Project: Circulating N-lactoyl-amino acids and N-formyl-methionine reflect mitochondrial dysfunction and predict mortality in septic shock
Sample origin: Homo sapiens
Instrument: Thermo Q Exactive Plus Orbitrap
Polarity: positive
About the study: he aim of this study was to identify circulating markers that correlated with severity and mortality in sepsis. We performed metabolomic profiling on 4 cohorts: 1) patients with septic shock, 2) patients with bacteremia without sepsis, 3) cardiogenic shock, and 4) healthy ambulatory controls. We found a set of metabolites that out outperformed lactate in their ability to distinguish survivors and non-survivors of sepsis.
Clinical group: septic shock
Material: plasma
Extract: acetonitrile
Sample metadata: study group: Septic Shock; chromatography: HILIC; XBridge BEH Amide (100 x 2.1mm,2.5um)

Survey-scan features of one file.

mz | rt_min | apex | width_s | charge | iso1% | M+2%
580.472 | 6.22 | 9.3e5 | 9 | 2 | 45 | -
972.944 | 6.22 | 9.1e5 | 9 | - | - | -
849.940 | 6.22 | 8.6e5 | 10 | - | - | -
744.478 | 6.22 | 8.5e5 | 6 | - | - | -
674.455 | 6.22 | 8.4e5 | 9 | - | - | -
130.958 | 6.22 | 8.3e5 | 30 | - | - | -
510.449 | 6.22 | 8.1e5 | 9 | 2 | 37 | -
650.494 | 6.22 | 7.9e5 | 9 | 2 | 52 | -
907.982 | 6.22 | 7.8e5 | 7 | - | - | -
785.479 | 6.22 | 7.8e5 | 7 | - | - | -
854.999 | 6.22 | 7.2e5 | 6 | - | - | -
715.457 | 6.22 | 7.2e5 | 9 | 2 | 44 | -
75.444 | 6.22 | 6.9e5 | 8 | - | - | -
691.495 | 6.22 | 6.7e5 | 7 | 2 | 52 | -
914.903 | 6.22 | 6.3e5 | 14 | - | - | -
720.014 | 6.22 | 6.0e5 | 6 | - | - | -
602.922 | 6.22 | 5.9e5 | 14 | - | - | -
742.968 | 6.22 | 5.8e5 | 10 | - | - | -
638.010 | 6.22 | 5.6e5 | 7 | - | - | -
826.481 | 6.22 | 5.2e5 | 6 | - | - | -
78.107 | 6.22 | 5.1e5 | 9 | - | - | -
809.440 | 6.22 | 4.8e5 | 7 | 2 | 106 | -
645.434 | 6.22 | 4.6e5 | 15 | - | - | -
937.002 | 6.22 | 4.4e5 | 8 | - | - | -
739.417 | 6.22 | 4.2e5 | 16 | - | - | -
920.464 | 6.22 | 3.8e5 | 8 | - | - | -
84.556 | 6.22 | 3.8e5 | 5 | - | - | -
891.443 | 6.22 | 3.7e5 | 7 | 2 | 122 | -
582.994 | 6.22 | 3.7e5 | 8 | - | - | -
563.431 | 6.22 | 3.6e5 | 11 | - | - | -
950.961 | 6.22 | 3.6e5 | 15 | - | - | -
884.020 | 6.22 | 3.5e5 | 7 | - | - | -
251.983 | 6.22 | 3.5e5 | 10 | - | - | -
278.944 | 6.22 | 3.4e5 | 16 | - | - | -
821.420 | 6.22 | 3.3e5 | 12 | - | - | -
447.108 | 6.22 | 3.2e5 | 11 | - | - | -
961.465 | 6.22 | 3.1e5 | 10 | - | - | -
439.925 | 6.22 | 3.0e5 | 17 | - | - | -
978.003 | 6.22 | 2.9e5 | 6 | - | - | -
698.417 | 6.22 | 2.8e5 | 13 | - | - | -
949.484 | 6.22 | 2.8e5 | 7 | 2 | 182 | -
855.501 | 6.22 | 2.8e5 | 6 | - | - | -
973.446 | 6.22 | 2.7e5 | 10 | - | - | -
616.413 | 6.22 | 2.6e5 | 9 | - | - | -
87.749 | 6.22 | 2.0e5 | 30 | - | - | -
751.898 | 6.22 | 1.9e5 | 11 | - | - | -
71.657 | 6.22 | 1.9e5 | 14 | - | - | -
129.001 | 6.22 | 1.8e5 | 16 | - | - | -
747.000 | 6.22 | 1.8e5 | 5 | - | - | -
527.490 | 6.24 | 1.5e6 | 9 | - | - | -
685.934 | 6.24 | 1.4e6 | 16 | - | - | -
796.958 | 6.24 | 1.3e6 | 9 | - | - | -
931.942 | 6.24 | 9.0e5 | 8 | 1 | 16 | -
498.469 | 6.24 | 9.0e5 | 9 | 2 | 31 | -
660.964 | 6.24 | 8.9e5 | 18 | - | - | -
128.949 | 6.24 | 8.8e5 | 18 | - | - | -
551.451 | 6.24 | 8.6e5 | 9 | - | - | -
919.963 | 6.24 | 8.4e5 | 6 | - | - | -
697.915 | 6.24 | 7.3e5 | 16 | - | - | -
902.922 | 6.24 | 6.9e5 | 10 | - | - | -
861.921 | 6.24 | 6.4e5 | 9 | - | - | -
943.924 | 6.24 | 5.3e5 | 18 | - | - | -
686.435 | 6.24 | 5.2e5 | 6 | - | - | -
797.460 | 6.24 | 5.0e5 | 8 | - | - | -
867.482 | 6.24 | 5.0e5 | 8 | - | - | -
896.001 | 6.24 | 4.6e5 | 6 | - | - | -
727.437 | 6.24 | 4.2e5 | 9 | - | - | -
251.952 | 6.24 | 3.9e5 | 23 | - | - | -
791.898 | 6.24 | 3.7e5 | 16 | - | - | -
469.448 | 6.24 | 3.6e5 | 13 | - | - | -
984.925 | 6.24 | 3.5e5 | 8 | - | - | -
873.901 | 6.24 | 3.3e5 | 14 | - | - | -
955.904 | 6.24 | 3.1e5 | 15 | - | - | -
624.929 | 6.24 | 2.9e5 | 20 | - | - | -
844.880 | 6.24 | 2.7e5 | 13 | - | - | -
996.905 | 6.24 | 2.5e5 | 15 | - | - | -
612.983 | 6.24 | 2.1e5 | 14 | - | - | -
123.003 | 6.24 | 2.0e5 | 8 | - | - | -
524.953 | 6.24 | 1.5e5 | 15 | - | - | -
438.916 | 6.26 | 8.2e5 | 17 | - | - | -
728.915 | 6.26 | 5.2e5 | 20 | - | - | -
105.005 | 6.26 | 4.4e5 | 6 | - | - | -
333.956 | 6.26 | 4.4e5 | 18 | - | - | -
104.981 | 6.26 | 4.0e5 | 12 | - | - | -
684.925 | 6.26 | 3.6e5 | 16 | - | - | -
542.927 | 6.26 | 3.4e5 | 16 | - | - | -
803.878 | 6.26 | 2.4e5 | 15 | - | - | -
308.990 | 6.26 | 2.3e5 | 15 | - | - | -
186.969 | 6.26 | 2.2e5 | 15 | - | - | -
639.873 | 6.26 | 2.2e5 | 15 | - | - | -
856.861 | 6.26 | 2.1e5 | 16 | - | - | -
554.943 | 6.26 | 1.9e5 | 5 | - | - | -
128.970 | 6.26 | 1.8e5 | 16 | - | - | -
128.949 | 6.28 | 1.0e6 | 8 | - | - | -
504.888 | 6.28 | 9.8e5 | 16 | - | - | -
422.885 | 6.28 | 6.0e5 | 5 | - | - | -
356.913 | 6.28 | 4.7e5 | 18 | - | - | -
545.889 | 6.28 | 3.9e5 | 17 | - | - | -
460.924 | 6.28 | 3.8e5 | 23 | - | - | -
400.903 | 6.28 | 3.4e5 | 7 | - | - | -
692.855 | 6.28 | 2.6e5 | 15 | - | - | -
648.890 | 6.28 | 1.8e5 | 12 | - | - | -
274.910 | 6.30 | 1.3e6 | 6 | - | - | -
225.034 | 6.30 | 1.2e6 | 6 | - | - | -
463.016 | 6.30 | 9.4e5 | 5 | - | - | -
244.079 | 6.30 | 9.4e5 | 5 | - | - | -
140.068 | 6.30 | 7.5e5 | 6 | - | - | -
136.048 | 6.30 | 4.8e5 | 3 | - | - | -
545.019 | 6.30 | 4.8e5 | 5 | - | - | -
285.055 | 6.30 | 4.3e5 | 5 | - | - | -
318.900 | 6.30 | 4.3e5 | 5 | - | - | -
340.882 | 6.30 | 4.3e5 | 6 | - | - | -
296.918 | 6.30 | 3.1e5 | 6 | - | - | -
402.882 | 6.30 | 2.0e5 | 3 | - | - | -
78.956 | 6.30 | 1.6e5 | 14 | - | - | -
208.939 | 6.30 | 1.5e5 | 7 | - | - | -
464.995 | 6.32 | 7.3e5 | 5 | 1 | 23 | -
486.977 | 6.32 | 6.0e5 | 5 | 1 | 29 | 15
443.014 | 6.32 | 5.6e5 | 4 | 1 | 26 | -
539.094 | 6.32 | 4.8e5 | 5 | 1 | 28 | -
441.034 | 6.32 | 4.0e5 | 5 | - | - | -
503.009 | 6.32 | 3.8e5 | 5 | - | - | -
561.076 | 6.32 | 3.8e5 | 4 | - | - | -
95.060 | 6.32 | 3.6e5 | 11 | - | - | -
367.121 | 6.32 | 2.3e5 | 7 | - | - | -
200.176 | 6.32 | 1.9e5 | 6 | - | - | -
375.005 | 6.32 | 1.8e5 | 7 | - | - | -
526.970 | 6.32 | 1.7e5 | 4 | - | - | -
645.058 | 6.32 | 1.5e5 | 4 | - | - | -
741.036 | 6.32 | 1.2e5 | 5 | - | - | -
396.987 | 6.32 | 1.0e5 | 6 | - | - | -
654.941 | 6.32 | 1.0e5 | 5 | - | - | -
126.103 | 6.32 | 9.7e4 | 5 | - | - | -
265.116 | 6.32 | 9.5e4 | 6 | - | - | -
293.098 | 6.34 | 1.3e6 | 7 | 1 | 11 | -
198.085 | 6.34 | 7.6e5 | 9 | - | - | -
651.109 | 6.34 | 7.3e5 | 5 | 1 | 42 | 36
629.127 | 6.34 | 6.9e5 | 5 | 1 | 44 | 33
673.091 | 6.34 | 5.5e5 | 5 | 1 | 49 | -
151.048 | 6.34 | 5.4e5 | 7 | - | - | -
695.072 | 6.34 | 4.8e5 | 5 | 1 | 52 | -
155.043 | 6.34 | 4.1e5 | 6 | - | - | -
717.054 | 6.34 | 3.7e5 | 5 | - | - | -
739.037 | 6.34 | 3.4e5 | 5 | - | - | -
261.145 | 6.34 | 3.3e5 | 6 | - | - | -
152.032 | 6.34 | 3.1e5 | 8 | - | - | -
467.076 | 6.34 | 2.1e5 | 5 | - | - | -
305.024 | 6.34 | 1.9e5 | 8 | - | - | -
445.094 | 6.34 | 1.9e5 | 5 | - | - | -
159.113 | 6.34 | 1.4e5 | 7 | - | - | -
331.111 | 6.34 | 1.3e5 | 5 | - | - | -
156.070 | 6.34 | 9.9e4 | 5 | - | - | -
285.069 | 6.34 | 9.7e4 | 5 | - | - | -
98.060 | 6.34 | 9.7e4 | 16 | - | - | -
456.056 | 6.34 | 9.4e4 | 6 | 1 | 36 | -
176.103 | 6.36 | 3.7e5 | 7 | - | - | -
86.096 | 6.36 | 3.0e5 | 19 | - | - | -
205.068 | 6.36 | 2.5e5 | 10 | - | - | -
165.051 | 6.36 | 2.2e5 | 10 | - | - | -
318.129 | 6.36 | 1.9e5 | 21 | - | - | -
288.119 | 6.36 | 1.7e5 | 6 | - | - | -
217.155 | 6.36 | 1.1e5 | 7 | - | - | -
219.047 | 6.36 | 8.7e4 | 8 | - | - | -
381.079 | 6.38 | 1.4e6 | 12 | 1 | 13 | 7
102.091 | 6.38 | 8.2e5 | 16 | - | - | -
146.118 | 6.38 | 4.9e5 | 17 | - | - | -
283.042 | 6.38 | 3.3e5 | 24 | - | - | -
376.142 | 6.38 | 3.0e5 | 12 | - | - | -
187.071 | 6.38 | 2.4e5 | 6 | - | - | -
185.032 | 6.38 | 2.3e5 | 12 | - | - | -
157.074 | 6.38 | 1.7e5 | 12 | - | - | -
76.076 | 6.40 | 4.0e5 | 21 | - | - | -
348.070 | 6.40 | 2.4e5 | 21 | - | - | -
180.898 | 6.40 | 2.2e5 | 5 | - | - | -
144.102 | 6.40 | 2.0e5 | 22 | - | - | -
158.916 | 6.40 | 1.9e5 | 6 | - | - | -
375.114 | 6.40 | 1.4e5 | 5 | - | - | -
229.155 | 6.40 | 1.1e5 | 17 | - | - | -
264.090 | 6.40 | 8.7e4 | 11 | - | - | -
430.161 | 6.40 | 8.6e4 | 11 | - | - | -
266.124 | 6.40 | 8.0e4 | 13 | - | - | -
205.082 | 6.42 | 2.7e5 | 7 | - | - | -
257.074 | 6.44 | 1.9e5 | 12 | - | - | -
359.124 | 6.44 | 1.4e5 | 12 | - | - | -
232.129 | 6.44 | 1.0e5 | 6 | - | - | -
360.150 | 6.46 | 1.2e6 | 11 | 1 | 13 | -
349.110 | 6.46 | 3.8e5 | 5 | 1 | 15 | -
111.055 | 6.46 | 2.9e5 | 22 | - | - | -
194.033 | 6.46 | 2.8e5 | 12 | - | - | -
124.087 | 6.46 | 2.8e5 | 22 | - | - | -
191.066 | 6.46 | 1.8e5 | 10 | - | - | -
325.113 | 6.46 | 1.4e5 | 13 | - | - | -
163.116 | 6.46 | 1.3e5 | 21 | - | - | -
337.153 | 6.46 | 1.0e5 | 12 | - | - | -
250.892 | 6.46 | 9.7e4 | 9 | - | - | -
365.085 | 6.46 | 8.9e4 | 6 | - | - | -
387.087 | 6.46 | 8.3e4 | 9 | - | - | -
346.020 | 6.50 | 3.3e5 | 7 | - | - | -
246.923 | 6.50 | 2.8e5 | 5 | - | - | -
204.913 | 6.50 | 2.4e5 | 10 | - | - | -
